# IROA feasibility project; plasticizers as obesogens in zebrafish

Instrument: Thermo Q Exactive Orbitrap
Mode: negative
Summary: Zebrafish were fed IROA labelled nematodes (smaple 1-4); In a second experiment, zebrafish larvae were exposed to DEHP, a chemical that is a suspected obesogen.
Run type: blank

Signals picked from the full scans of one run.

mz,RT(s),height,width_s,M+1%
230.976,325,5.3e3,2,-
198.894,325,1.2e4,1,-
115.999,325,1.1e4,2,-
78.959,325,1.4e4,1,-
144.945,325,8.2e3,2,-
82.971,325,1.4e4,2,-
148.944,325,5.5e3,4,-
298.916,326,1.1e4,4,-
90.980,326,5.8e3,10,-
102.020,326,5.7e3,3,-
263.939,326,5.4e3,3,-
278.980,327,1.8e4,2,-
216.939,327,5.9e3,2,-
330.922,327,5.6e3,5,-
230.976,327,5.5e3,2,-
440.885,328,1.0e4,5,-
91.995,328,5.8e3,3,-
304.914,328,1.7e4,3,-
172.970,329,1.5e4,4,-
100.985,329,1.4e4,1,-
308.915,329,5.4e3,6,-
306.944,329,6.1e3,4,-
446.899,329,6.2e3,7,-
148.955,329,1.9e4,11,-
208.917,329,1.1e4,4,-
344.880,329,1.1e4,2,-
160.918,329,1.0e4,7,-
162.989,329,9.4e3,10,-
94.980,329,6.1e3,5,-
216.939,329,5.4e3,2,-
157.979,330,6.5e3,8,-
144.945,331,1.2e4,2,-
256.901,331,1.0e4,3,-
231.931,331,5.8e3,3,-
352.931,331,6.6e3,9,-
111.973,331,1.3e4,4,-
100.988,331,4.5e4,1,-
318.830,331,5.4e3,2,-
178.977,332,6.7e3,1,-
226.928,332,6.5e3,3,-
310.931,332,6.2e3,4,-
138.965,332,1.7e4,6,-
115.015,332,9.6e3,5,-
132.995,333,2.0e4,2,-
344.880,333,6.4e3,6,-
340.937,333,1.2e4,5,-
263.939,334,6.1e3,8,-
100.988,335,4.1e4,3,-
290.933,335,5.8e3,8,-
100.985,335,1.5e4,5,-
127.015,335,5.8e3,9,-
259.876,335,1.9e4,1,-
208.917,336,1.3e4,2,-
290.947,336,1.3e4,2,-
256.902,336,5.9e3,9,-
94.980,336,1.1e4,7,-
90.980,336,5.6e3,11,-
100.988,337,4.3e4,2,-
219.893,337,1.2e4,1,-
536.897,337,1.1e4,4,-
180.999,337,9.6e3,7,-
302.898,337,5.8e3,5,-
330.923,337,5.6e3,2,-
89.076,337,4.4e4,3,-
178.977,337,7.1e3,4,-
258.970,338,5.4e3,2,-
310.932,338,1.0e4,5,-
224.963,339,1.2e4,2,-
198.894,339,1.1e4,3,-
222.936,339,1.1e4,2,-
306.944,339,5.8e3,3,-
231.955,339,5.6e3,2,-
162.988,339,9.4e3,5,-
308.915,339,6.0e3,7,-
82.971,340,1.6e4,4,-
352.931,340,6.0e3,4,-
344.880,340,9.0e3,2,-
246.970,340,5.8e3,15,-
100.985,341,1.1e4,2,-
286.933,341,5.8e3,13,-
328.907,341,1.2e4,4,-
308.931,341,6.0e3,3,-
330.923,341,6.0e3,1,-
290.933,341,5.9e3,4,-
134.009,341,5.7e3,2,-
201.015,341,5.3e3,3,-
232.913,342,7.3e3,8,-
306.944,342,5.7e3,2,-
160.918,342,1.0e4,2,-
340.938,343,9.2e3,6,-
144.945,343,6.4e3,9,-
146.946,343,1.9e4,9,-
536.897,343,9.9e3,3,-
310.931,343,9.8e3,5,-
312.895,343,1.3e4,4,-
263.940,344,1.1e4,3,-
198.894,344,1.0e4,1,-
100.988,344,3.9e4,6,-
115.015,344,1.4e4,2,-
78.958,344,1.3e4,3,-
